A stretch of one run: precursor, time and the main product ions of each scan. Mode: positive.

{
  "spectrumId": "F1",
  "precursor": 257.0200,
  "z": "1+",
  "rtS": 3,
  "mz_values": [53.942,84.979,111.089,113.965,121.964,140.068,189.032],
  "intensity_values": [44,55,999,55,48,249,136]
}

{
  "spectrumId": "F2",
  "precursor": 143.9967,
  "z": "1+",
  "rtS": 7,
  "mz_values": [84.960,97.008,102.948,102.970,120.024,120.981,122.019],
  "intensity_values": [999,70,47,168,223,59,217]
}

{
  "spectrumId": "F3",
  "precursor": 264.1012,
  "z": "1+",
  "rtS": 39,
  "mz_values": [136.848,165.102,182.129,230.205,264.101],
  "intensity_values": [64,72,999,57,519]
}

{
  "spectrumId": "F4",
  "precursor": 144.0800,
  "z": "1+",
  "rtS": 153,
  "mz_values": [84.960,97.007,102.970,120.023,121.966,122.019,144.081],
  "intensity_values": [999,85,211,164,154,781,634]
}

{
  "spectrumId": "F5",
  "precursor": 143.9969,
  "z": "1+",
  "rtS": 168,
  "mz_values": [84.960,97.008,102.970,120.023,121.966,122.019],
  "intensity_values": [999,178,180,464,139,517]
}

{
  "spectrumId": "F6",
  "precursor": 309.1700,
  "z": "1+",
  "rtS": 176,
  "mz_values": [74.961,84.081,86.096,190.085,309.167],
  "intensity_values": [40,62,46,50,999]
}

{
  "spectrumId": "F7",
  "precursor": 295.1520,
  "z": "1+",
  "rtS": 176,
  "mz_values": [86.097,295.151],
  "intensity_values": [134,999]
}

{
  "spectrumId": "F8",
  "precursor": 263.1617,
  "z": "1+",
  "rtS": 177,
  "mz_values": [56.043,70.066,120.081,224.998,263.161],
  "intensity_values": [20,97,27,23,999]
}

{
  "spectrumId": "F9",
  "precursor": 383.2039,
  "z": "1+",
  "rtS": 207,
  "mz_values": [57.022,192.062,226.045,369.862,383.205],
  "intensity_values": [49,62,436,83,999]
}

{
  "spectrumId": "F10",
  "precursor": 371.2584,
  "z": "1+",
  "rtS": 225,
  "mz_values": [60.012,70.956,81.070,93.070,95.085,98.122,105.070,119.086,121.101,123.082,131.084,133.101,135.117,145.101,147.117,149.133,157.101,159.117,173.133,183.118,197.132,199.149,211.149,213.164,216.908,224.257,225.163,227.818,253.195,255.210,335.236,353.248,354.252,371.260],
  "intensity_values": [49,48,89,106,63,49,70,73,127,62,55,80,72,119,76,55,217,221,79,79,65,79,106,66,60,53,68,50,96,126,314,705,96,999]
}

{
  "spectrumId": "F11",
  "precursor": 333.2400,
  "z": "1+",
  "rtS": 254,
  "mz_values": [81.070,95.085,107.086,119.085,121.101,133.101,135.117,143.086,145.101,147.117,149.132,153.091,159.117,161.133,279.209,297.222,310.154,323.712,333.242],
  "intensity_values": [94,81,85,151,97,79,81,48,47,75,92,44,94,69,45,149,42,40,999]
}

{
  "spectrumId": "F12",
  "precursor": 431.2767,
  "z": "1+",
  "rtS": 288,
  "mz_values": [55.936,67.090,76.995,95.086,102.855,113.031,147.116,159.117,161.133,292.103,413.304,431.273],
  "intensity_values": [53,61,66,132,59,63,68,128,87,72,111,999]
}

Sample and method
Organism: Rattus norvegicus
MS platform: Q Exactive
Sample: extract: 50% MeOH; method: C18 reverse phase, positive mode, Q Exactive; setting: site MI; material: cecum
Study: CMI - SEED - Cecum Metabolomics
Keywords: rat, cecum, SEED, CMI
MassIVE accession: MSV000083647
